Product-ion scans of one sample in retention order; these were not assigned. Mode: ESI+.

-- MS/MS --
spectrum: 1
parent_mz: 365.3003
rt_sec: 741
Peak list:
95.087:6%; 136.119:4%; 155.015:7%; 184.070:9%; 220.986:3%; 226.951:4%; 255.121:6%; 264.272:6%
301.106:5%; 303.233:5%; 309.218:4%; 312.244:5%; 318.106:5%; 323.288:4%; 325.219:7%; 327.128:5%
327.225:6%; 356.772:5%; 361.259:6%; 363.150:5%; 363.184:5%; 365.302:100%

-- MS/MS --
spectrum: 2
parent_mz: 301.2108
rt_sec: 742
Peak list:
112.119:3%; 117.093:7%; 118.092:6%; 125.093:7%; 139.111:7%; 140.123:6%; 152.149:7%; 178.163:4%
181.186:5%; 196.119:4%; 222.141:5%; 224.207:4%; 240.240:12%; 241.249:8%; 242.252:6%; 245.178:6%
257.248:14%; 258.247:21%; 259.146:4%; 259.251:6%; 261.113:6%; 261.149:7%; 272.809:3%; 275.250:7%
276.261:9%; 284.128:6%; 286.732:3%; 299.158:5%; 299.364:5%; 301.209:100%

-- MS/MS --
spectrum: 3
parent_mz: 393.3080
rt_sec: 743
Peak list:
98.964:4%; 115.087:11%; 121.063:4%; 142.993:3%; 143.027:4%; 145.013:4%; 149.011:4%; 155.035:3%
158.990:5%; 167.993:4%; 171.006:6%; 171.035:3%; 173.010:5%; 174.990:4%; 178.009:3%; 185.991:4%
191.074:4%; 195.075:4%; 271.115:4%; 279.220:4%; 295.195:4%; 309.318:4%; 313.173:5%; 328.185:5%
331.179:5%; 331.219:7%; 335.302:3%; 349.190:7%; 349.294:3%; 351.271:3%; 367.195:5%; 371.173:3%
372.209:5%; 373.162:3%; 391.279:4%; 393.309:100%

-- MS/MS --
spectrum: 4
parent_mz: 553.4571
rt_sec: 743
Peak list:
110.101:6%; 122.099:8%; 128.952:7%; 173.071:6%; 184.161:6%; 222.168:6%; 248.088:7%; 257.144:7%
257.249:9%; 264.287:8%; 283.275:6%; 285.225:8%; 295.197:12%; 295.238:7%; 301.211:48%; 302.215:9%
304.239:6%; 307.194:7%; 313.197:11%; 322.136:5%; 331.212:10%; 332.217:5%; 390.191:5%; 413.839:7%
414.843:6%; 415.508:8%; 424.842:7%; 427.328:5%; 446.832:7%; 461.271:6%; 476.318:6%; 491.319:6%
525.276:6%; 535.437:6%; 551.536:8%; 553.454:100%

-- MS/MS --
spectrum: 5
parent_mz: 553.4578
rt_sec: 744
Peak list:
125.014:11%; 134.999:15%; 143.999:13%; 173.078:8%; 180.953:7%; 184.072:13%; 211.145:10%; 229.103:11%
233.157:8%; 239.235:9%; 255.045:8%; 273.108:12%; 296.321:9%; 301.207:47%; 302.222:8%; 303.212:8%
304.201:9%; 313.201:19%; 314.206:7%; 331.214:12%; 337.284:8%; 350.026:11%; 390.391:8%; 413.353:12%
426.312:7%; 428.307:10%; 429.164:10%; 483.284:9%; 513.411:9%; 533.173:9%; 550.526:8%; 550.984:9%
551.297:11%; 551.440:10%; 551.491:10%; 553.454:100%

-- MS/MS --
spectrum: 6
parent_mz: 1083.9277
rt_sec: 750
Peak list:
135.004:9%; 177.044:10%; 200.950:7%; 256.965:8%; 352.817:8%; 423.162:7%; 434.391:11%; 480.204:7%
514.995:8%; 523.881:6%; 547.086:6%; 547.170:7%; 552.588:9%; 553.259:11%; 553.457:100%; 553.547:10%
553.622:10%; 554.459:37%; 555.454:18%; 557.450:8%; 557.826:7%; 558.555:7%; 571.817:6%; 600.893:7%
627.157:9%; 674.204:7%; 714.055:7%; 776.589:12%; 782.184:7%; 794.629:6%; 820.331:7%; 834.885:7%
916.603:6%; 944.896:9%; 1013.743:6%; 1061.682:7%

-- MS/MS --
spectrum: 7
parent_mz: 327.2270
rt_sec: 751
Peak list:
97.102:9%; 109.090:6%; 111.078:7%; 130.089:8%; 149.135:9%; 154.169:5%; 165.157:6%; 169.153:6%
177.993:7%; 187.114:6%; 237.143:7%; 241.082:9%; 261.136:7%; 266.253:7%; 270.706:4%; 280.105:8%
284.261:5%; 284.289:7%; 285.302:10%; 286.315:8%; 288.961:5%; 297.175:8%; 310.315:7%; 311.274:6%
312.740:6%; 325.187:4%; 325.219:4%; 325.299:5%; 327.225:100%

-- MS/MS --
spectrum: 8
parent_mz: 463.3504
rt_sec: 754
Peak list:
135.002:6%; 136.021:8%; 149.094:11%; 150.121:9%; 163.109:9%; 194.936:12%; 232.972:6%; 238.067:6%
264.932:9%; 277.142:7%; 285.016:11%; 310.322:12%; 319.143:6%; 327.218:10%; 337.855:5%; 339.283:11%
355.184:6%; 362.267:7%; 366.316:7%; 376.136:7%; 377.093:10%; 395.212:10%; 395.338:14%; 397.275:7%
421.297:6%; 422.315:10%; 422.749:12%; 422.933:10%; 423.285:11%; 430.278:8%; 460.387:7%; 461.305:8%
463.352:100%

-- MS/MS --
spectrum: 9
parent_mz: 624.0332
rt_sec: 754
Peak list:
331.953:5%; 351.962:4%; 393.971:9%; 395.968:4%; 415.970:3%; 455.985:7%; 475.995:5%; 477.991:7%
540.006:14%; 558.016:8%; 622.029:100%

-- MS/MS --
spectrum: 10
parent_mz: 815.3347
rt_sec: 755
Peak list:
116.054:10%; 124.997:3%; 140.143:4%; 172.115:41%; 173.118:4%; 184.073:75%; 185.078:4%; 234.037:3%
285.025:5%; 287.024:5%; 382.064:5%; 439.133:100%; 440.138:23%; 441.130:60%; 442.132:10%; 443.128:3%
813.679:19%

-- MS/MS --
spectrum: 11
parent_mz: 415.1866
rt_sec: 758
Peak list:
116.051:12%; 117.059:3%; 118.047:3%; 125.003:4%; 135.006:3%; 172.117:19%; 172.971:4%; 173.128:4%
176.145:4%; 184.888:3%; 186.089:3%; 196.928:3%; 210.088:3%; 211.093:2%; 217.080:2%; 243.070:3%
247.045:2%; 264.271:2%; 268.181:3%; 287.009:5%; 301.151:2%; 301.206:3%; 309.216:4%; 333.177:3%
339.400:4%; 373.262:3%; 375.267:3%; 377.959:3%; 384.207:3%; 400.208:3%; 412.317:4%; 412.398:3%
413.290:2%; 413.397:3%; 415.186:100%

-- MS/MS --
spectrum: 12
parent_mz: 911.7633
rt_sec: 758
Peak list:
134.997:8%; 200.951:6%; 233.908:6%; 244.079:8%; 258.899:6%; 270.991:8%; 323.058:6%; 325.998:8%
378.300:8%; 381.294:33%; 382.297:13%; 383.290:7%; 386.203:10%; 424.272:7%; 428.216:8%; 445.348:7%
458.113:7%; 464.379:6%; 522.596:24%; 522.761:8%; 523.298:7%; 523.590:16%; 524.613:6%; 545.226:6%
549.379:8%; 553.457:100%; 554.468:31%; 555.455:14%; 559.336:7%; 564.511:6%; 619.911:7%; 656.596:7%
657.611:7%; 769.164:7%; 775.525:8%; 844.678:6%

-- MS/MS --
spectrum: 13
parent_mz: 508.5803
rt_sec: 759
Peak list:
113.071:12%; 200.947:26%; 240.804:8%; 270.313:9%; 311.316:9%; 314.997:9%; 336.802:11%; 356.250:12%
359.261:8%; 382.301:5%; 395.025:10%; 400.271:9%; 418.878:10%; 420.321:9%; 423.334:14%; 434.835:8%
437.853:10%; 449.790:12%; 459.204:6%; 462.768:8%; 464.529:12%; 465.242:9%; 474.309:10%; 492.431:6%
503.815:6%; 506.320:11%; 506.428:8%; 506.477:10%; 508.578:100%

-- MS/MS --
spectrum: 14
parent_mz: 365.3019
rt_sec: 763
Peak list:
94.074:8%; 95.086:9%; 97.100:7%; 107.087:6%; 109.102:7%; 111.114:7%; 127.059:7%; 129.079:8%
131.080:9%; 133.103:10%; 147.114:12%; 149.021:13%; 149.138:8%; 152.152:7%; 159.081:7%; 159.117:17%
161.138:7%; 163.150:8%; 173.136:6%; 179.180:6%; 184.077:7%; 185.072:6%; 187.146:7%; 188.151:9%
227.176:15%; 229.194:7%; 230.050:12%; 241.187:7%; 245.085:7%; 261.255:8%; 265.262:8%; 285.255:6%
291.229:7%; 306.267:7%; 363.161:8%; 365.304:100%

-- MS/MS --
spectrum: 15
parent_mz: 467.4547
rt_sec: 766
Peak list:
124.999:14%; 129.151:13%; 129.990:8%; 135.004:11%; 141.140:9%; 173.079:10%; 183.188:32%; 184.883:9%
201.052:10%; 201.193:10%; 236.062:7%; 260.930:15%; 265.956:16%; 270.984:9%; 282.284:9%; 286.045:7%
287.046:12%; 303.026:11%; 309.217:13%; 311.295:19%; 312.298:7%; 313.212:11%; 313.296:8%; 315.007:8%
330.907:8%; 397.259:9%; 419.225:8%; 425.293:8%; 425.347:12%; 426.209:9%; 429.152:8%; 464.341:8%
464.422:16%; 465.323:33%; 465.430:20%; 467.456:100%

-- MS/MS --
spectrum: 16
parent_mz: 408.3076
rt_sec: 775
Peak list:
91.076:5%; 112.030:13%; 135.003:21%; 172.095:9%; 172.115:30%; 184.071:66%; 184.885:12%; 189.128:17%
200.950:12%; 224.156:11%; 225.945:13%; 238.211:15%; 248.157:8%; 254.921:10%; 262.253:12%; 264.268:19%
270.241:14%; 270.869:12%; 270.961:5%; 270.983:14%; 273.236:11%; 319.153:10%; 323.241:8%; 341.180:14%
349.342:9%; 351.305:11%; 363.290:10%; 367.264:8%; 382.932:10%; 385.295:14%; 398.346:8%; 406.304:12%
408.308:100%

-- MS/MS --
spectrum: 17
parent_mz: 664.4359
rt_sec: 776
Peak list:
111.118:5%; 123.937:6%; 150.131:7%; 199.992:7%; 200.953:9%; 226.956:9%; 253.273:6%; 264.270:10%
271.984:7%; 288.998:6%; 293.069:5%; 306.887:5%; 336.933:8%; 346.206:6%; 351.905:7%; 394.898:9%
423.825:6%; 433.152:6%; 442.262:5%; 447.909:6%; 488.460:5%; 514.846:7%; 553.477:5%; 578.307:6%
622.041:5%; 628.588:5%; 643.368:6%; 646.647:10%; 648.604:5%; 654.451:6%; 661.448:5%; 661.589:11%
661.997:5%; 662.456:12%; 662.589:7%; 664.434:100%

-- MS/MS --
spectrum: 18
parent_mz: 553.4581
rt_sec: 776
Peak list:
107.962:10%; 128.952:10%; 254.156:11%; 262.940:8%; 269.192:8%; 285.241:10%; 297.940:8%; 300.205:11%
330.882:8%; 351.991:6%; 371.219:11%; 386.163:6%; 400.996:6%; 443.342:6%; 506.450:7%; 509.266:8%
511.348:6%; 511.393:5%; 515.027:7%; 523.257:5%; 529.059:6%; 529.238:7%; 533.522:10%; 534.543:10%
536.501:9%; 537.211:7%; 537.391:7%; 538.157:6%; 550.623:9%; 551.437:8%; 551.470:7%; 551.522:6%
551.622:6%; 553.459:100%

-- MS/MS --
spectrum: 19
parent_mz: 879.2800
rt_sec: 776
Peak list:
116.053:5%; 128.141:4%; 172.116:21%; 336.930:3%; 471.103:100%; 472.105:21%; 473.103:43%; 474.104:9%
475.097:5%

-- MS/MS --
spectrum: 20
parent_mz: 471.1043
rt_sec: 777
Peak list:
116.052:45%; 128.143:6%; 135.007:10%; 169.992:10%; 172.115:50%; 185.097:9%; 203.091:7%; 208.077:8%
251.050:6%; 252.050:9%; 252.882:10%; 255.993:8%; 270.971:7%; 286.035:6%; 287.026:7%; 307.225:6%
320.132:6%; 341.129:6%; 345.921:5%; 388.973:6%; 394.179:6%; 398.196:5%; 409.325:7%; 426.341:8%
431.253:6%; 431.352:9%; 432.345:7%; 448.225:6%; 459.358:6%; 465.152:5%; 468.338:5%; 468.457:9%
469.148:6%; 469.308:6%; 469.382:6%; 471.104:100%

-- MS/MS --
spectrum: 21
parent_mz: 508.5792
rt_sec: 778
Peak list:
112.034:8%; 116.055:8%; 122.929:7%; 135.009:9%; 167.990:8%; 181.001:9%; 195.133:8%; 205.053:7%
216.920:8%; 221.125:8%; 226.945:8%; 270.308:8%; 286.274:9%; 287.147:10%; 306.904:9%; 372.896:9%
416.848:8%; 424.982:8%; 426.291:9%; 429.247:7%; 430.927:8%; 437.163:13%; 446.903:9%; 457.415:10%
460.353:6%; 468.351:10%; 471.106:7%; 494.877:8%; 505.344:7%; 505.425:9%; 505.465:7%; 505.568:6%
506.052:7%; 506.389:10%; 506.569:8%; 508.581:100%

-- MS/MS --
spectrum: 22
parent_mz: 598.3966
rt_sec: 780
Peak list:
111.044:6%; 127.074:5%; 147.076:4%; 150.122:6%; 158.968:5%; 171.975:6%; 173.115:5%; 216.922:5%
242.850:4%; 247.020:4%; 256.908:4%; 266.171:4%; 283.258:6%; 292.929:5%; 312.318:5%; 369.358:5%
405.841:4%; 420.917:4%; 427.866:6%; 447.892:4%; 448.370:5%; 460.878:4%; 464.885:6%; 465.925:4%
471.288:4%; 472.903:8%; 492.551:5%; 493.565:5%; 510.741:6%; 559.557:8%; 573.874:5%; 596.368:5%
596.423:5%; 596.509:8%; 596.592:5%; 598.398:100%

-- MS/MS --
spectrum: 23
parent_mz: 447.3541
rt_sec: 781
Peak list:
77.084:10%; 97.063:6%; 114.971:8%; 123.115:8%; 135.003:7%; 151.113:10%; 158.988:4%; 161.125:7%
167.993:100%; 168.995:7%; 169.989:18%; 173.078:6%; 175.146:6%; 193.164:5%; 218.113:5%; 226.951:12%
254.241:6%; 256.956:5%; 263.230:8%; 309.188:7%; 312.969:8%; 381.294:6%; 403.279:5%; 414.312:4%
426.328:8%; 427.336:8%; 444.429:5%; 445.230:6%; 445.293:6%; 445.367:8%; 445.453:6%; 447.355:29%

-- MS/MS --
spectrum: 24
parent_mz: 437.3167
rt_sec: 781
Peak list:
125.003:12%; 134.999:11%; 181.084:9%; 184.888:9%; 189.131:11%; 192.131:8%; 209.132:13%; 215.178:12%
231.165:10%; 234.176:11%; 241.135:10%; 243.940:11%; 249.210:13%; 268.262:33%; 270.984:11%; 278.203:8%
279.220:12%; 294.163:12%; 294.204:8%; 299.202:10%; 301.144:12%; 310.323:11%; 314.294:9%; 333.021:8%
369.281:9%; 373.719:11%; 377.292:9%; 392.263:8%; 403.335:12%; 424.830:9%; 434.366:11%; 435.264:8%
435.319:16%; 435.401:15%; 435.458:8%; 437.315:100%

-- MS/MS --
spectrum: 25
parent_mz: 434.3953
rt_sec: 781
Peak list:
105.072:36%; 116.975:27%; 129.992:32%; 164.102:34%; 175.150:30%; 184.882:20%; 206.152:28%; 215.097:26%
226.960:38%; 249.199:32%; 251.924:20%; 255.178:37%; 268.171:32%; 268.262:57%; 272.191:16%; 278.206:37%
293.219:30%; 294.205:27%; 294.232:24%; 299.175:25%; 306.134:30%; 358.308:31%; 359.265:26%; 365.292:17%
367.318:18%; 377.286:24%; 392.265:21%; 396.280:20%; 407.314:17%; 416.357:31%; 417.311:22%; 434.396:100%

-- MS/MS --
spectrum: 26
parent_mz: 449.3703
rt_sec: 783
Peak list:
95.087:6%; 107.083:5%; 124.022:5%; 150.126:6%; 167.994:54%; 168.993:13%; 169.990:8%; 170.995:5%
171.983:4%; 193.156:5%; 243.937:5%; 259.970:5%; 263.245:6%; 267.207:7%; 281.266:5%; 282.288:5%
284.207:6%; 285.184:5%; 294.099:4%; 301.133:5%; 310.314:5%; 311.130:5%; 321.108:5%; 333.283:5%
341.232:6%; 379.272:5%; 405.312:4%; 409.309:4%; 411.316:5%; 425.302:4%; 427.352:5%; 433.198:5%
435.330:5%; 441.409:4%; 447.342:12%; 449.371:100%

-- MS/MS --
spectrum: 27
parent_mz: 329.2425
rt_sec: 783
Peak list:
89.057:9%; 103.070:8%; 135.113:7%; 177.167:9%; 211.102:7%; 249.259:8%; 250.261:18%; 261.129:8%
266.255:8%; 268.275:12%; 272.135:8%; 285.271:8%; 286.278:23%; 287.295:7%; 289.256:7%; 303.289:5%
304.299:6%; 305.306:7%; 311.295:4%; 327.193:8%; 327.230:14%; 327.358:5%; 329.242:100%

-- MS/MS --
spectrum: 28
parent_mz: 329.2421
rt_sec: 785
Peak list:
96.089:11%; 96.106:12%; 123.121:14%; 148.039:8%; 154.125:6%; 160.121:11%; 162.909:10%; 191.074:10%
257.176:8%; 268.269:9%; 269.270:9%; 272.250:15%; 273.134:8%; 279.090:12%; 283.122:8%; 285.270:11%
286.278:9%; 286.303:8%; 289.152:9%; 290.150:11%; 301.106:12%; 304.298:7%; 327.175:8%; 327.225:14%
329.243:100%

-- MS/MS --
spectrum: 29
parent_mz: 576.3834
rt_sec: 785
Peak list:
107.970:16%; 129.990:11%; 150.121:13%; 158.963:11%; 159.010:15%; 172.119:17%; 180.172:13%; 189.164:16%
226.178:14%; 259.242:16%; 270.248:15%; 289.171:11%; 328.331:11%; 347.054:12%; 355.949:11%; 462.349:11%
468.351:14%; 490.327:14%; 490.362:12%; 501.232:14%; 509.235:15%; 532.999:13%; 535.363:11%; 537.306:28%
538.305:21%; 538.409:13%; 565.888:14%; 573.279:12%; 573.347:13%; 573.448:19%; 573.603:12%; 574.323:12%
574.457:14%; 574.534:16%; 574.809:14%; 576.383:100%

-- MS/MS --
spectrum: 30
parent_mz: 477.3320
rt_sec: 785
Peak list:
107.048:11%; 121.061:7%; 149.060:16%; 150.128:20%; 155.018:9%; 165.090:9%; 179.073:8%; 205.119:9%
215.172:7%; 219.135:9%; 233.136:9%; 239.096:10%; 261.142:7%; 270.971:9%; 272.237:10%; 278.253:7%
315.124:7%; 329.226:11%; 417.303:9%; 419.290:9%; 419.351:8%; 430.303:9%; 431.332:6%; 436.102:6%
437.300:10%; 440.285:11%; 441.392:8%; 447.391:8%; 461.318:11%; 472.482:7%; 474.336:10%; 474.411:8%
475.250:6%; 475.323:65%; 475.398:13%; 477.333:100%

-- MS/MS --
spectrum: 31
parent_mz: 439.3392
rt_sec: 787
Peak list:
120.986:15%; 135.003:27%; 153.025:16%; 157.101:14%; 159.003:15%; 159.102:15%; 166.056:15%; 172.114:25%
175.140:14%; 177.052:14%; 184.890:14%; 191.096:15%; 197.135:15%; 201.193:15%; 202.174:17%; 211.145:18%
213.166:18%; 227.137:21%; 229.118:14%; 239.189:15%; 245.175:15%; 253.199:14%; 267.194:16%; 285.072:16%
291.206:17%; 295.137:14%; 301.189:14%; 310.309:69%; 350.142:16%; 395.293:16%; 397.136:16%; 398.363:20%
421.364:16%; 437.204:18%; 437.310:23%; 439.337:100%

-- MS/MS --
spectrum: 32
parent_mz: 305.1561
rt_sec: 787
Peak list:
219.096:4%; 227.068:10%; 245.107:6%; 275.151:11%; 276.149:11%; 288.160:8%; 289.147:10%; 303.143:5%
303.228:10%; 305.157:100%

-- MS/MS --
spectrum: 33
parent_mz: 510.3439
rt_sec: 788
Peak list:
190.128:4%; 194.012:4%; 226.951:5%; 231.783:4%; 232.140:6%; 234.195:3%; 261.255:4%; 270.981:3%
271.279:3%; 373.723:4%; 447.080:4%; 463.814:4%; 467.348:3%; 471.258:10%; 471.340:3%; 478.231:4%
481.819:4%; 494.474:3%; 500.368:4%; 507.350:6%; 507.561:5%; 508.581:30%; 508.678:3%; 510.344:100%

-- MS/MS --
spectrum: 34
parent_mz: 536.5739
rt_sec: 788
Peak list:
95.085:6%; 136.116:6%; 150.126:6%; 154.073:5%; 158.153:7%; 172.216:5%; 206.021:6%; 222.105:6%
257.233:7%; 264.265:7%; 264.929:6%; 265.966:6%; 267.002:6%; 282.291:6%; 284.294:23%; 284.333:6%
285.309:6%; 286.301:5%; 298.924:6%; 299.299:7%; 329.938:8%; 336.935:7%; 339.286:6%; 372.286:5%
401.942:6%; 471.245:5%; 480.357:5%; 493.434:6%; 520.561:6%; 533.466:9%; 533.856:8%; 534.374:11%
534.410:6%; 534.521:6%; 534.852:6%; 536.572:100%

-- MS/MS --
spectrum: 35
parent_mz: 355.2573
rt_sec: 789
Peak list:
96.030:19%; 103.056:17%; 123.112:14%; 129.070:16%; 134.999:16%; 141.154:24%; 158.963:41%; 163.150:11%
183.117:21%; 184.069:15%; 185.129:11%; 213.128:13%; 216.916:13%; 218.918:14%; 219.975:14%; 226.945:8%
249.262:16%; 269.277:18%; 294.283:17%; 295.308:10%; 310.313:11%; 313.240:13%; 313.289:49%; 313.325:16%
314.301:16%; 316.195:12%; 325.180:9%; 331.303:26%; 332.304:14%; 352.219:7%; 353.311:14%; 353.378:19%
355.256:100%

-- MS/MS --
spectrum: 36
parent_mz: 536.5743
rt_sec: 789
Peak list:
117.057:6%; 137.116:5%; 143.071:7%; 147.118:6%; 150.126:6%; 240.122:6%; 262.985:5%; 283.262:9%
284.295:9%; 285.288:7%; 300.291:6%; 301.289:5%; 308.328:7%; 310.308:8%; 311.306:6%; 314.997:5%
336.933:6%; 372.297:5%; 415.253:5%; 418.970:6%; 469.928:6%; 471.243:5%; 475.293:7%; 493.868:5%
494.341:8%; 513.303:5%; 527.276:5%; 533.371:6%; 533.868:12%; 534.023:10%; 534.295:6%; 534.385:6%
534.443:5%; 534.498:12%; 535.042:9%; 536.575:100%

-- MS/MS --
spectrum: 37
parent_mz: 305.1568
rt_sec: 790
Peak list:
282.211:7%; 303.140:10%; 303.185:6%; 305.157:100%

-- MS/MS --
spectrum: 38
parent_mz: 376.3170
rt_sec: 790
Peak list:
134.997:14%; 206.106:12%; 238.961:13%; 243.952:11%; 251.716:12%; 306.894:11%; 309.199:12%; 309.980:5%
319.321:9%; 333.221:11%; 334.312:10%; 360.273:10%; 374.349:13%; 376.315:100%

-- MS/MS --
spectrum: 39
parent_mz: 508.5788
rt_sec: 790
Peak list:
123.079:6%; 129.099:10%; 134.998:9%; 141.052:8%; 158.965:6%; 170.091:7%; 177.055:7%; 197.974:7%
200.184:8%; 216.919:6%; 223.148:8%; 228.962:9%; 231.804:8%; 233.909:8%; 261.245:6%; 267.162:9%
334.239:7%; 345.151:6%; 352.903:11%; 374.971:7%; 382.309:6%; 414.787:8%; 445.319:6%; 453.876:6%
457.841:9%; 464.427:7%; 477.317:8%; 506.466:9%; 506.804:9%; 508.579:100%

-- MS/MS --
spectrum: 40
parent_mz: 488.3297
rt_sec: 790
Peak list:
136.000:5%; 136.114:5%; 158.962:5%; 167.993:5%; 216.923:9%; 218.908:5%; 226.906:5%; 226.950:4%
241.212:4%; 270.965:5%; 275.102:5%; 285.931:4%; 285.991:5%; 310.307:6%; 324.932:5%; 352.894:10%
405.376:5%; 420.093:5%; 420.962:5%; 425.236:5%; 431.348:5%; 431.423:6%; 443.330:6%; 444.815:5%
449.279:5%; 474.452:6%; 476.266:5%; 477.839:5%; 483.722:4%; 485.342:5%; 485.414:6%; 485.483:5%
486.347:4%; 486.428:11%; 486.499:5%; 488.331:100%

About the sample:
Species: Streptococcus sp. C150
Mass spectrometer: maXis
Material: biofilm extract
Title: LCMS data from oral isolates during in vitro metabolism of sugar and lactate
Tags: oral bacteria
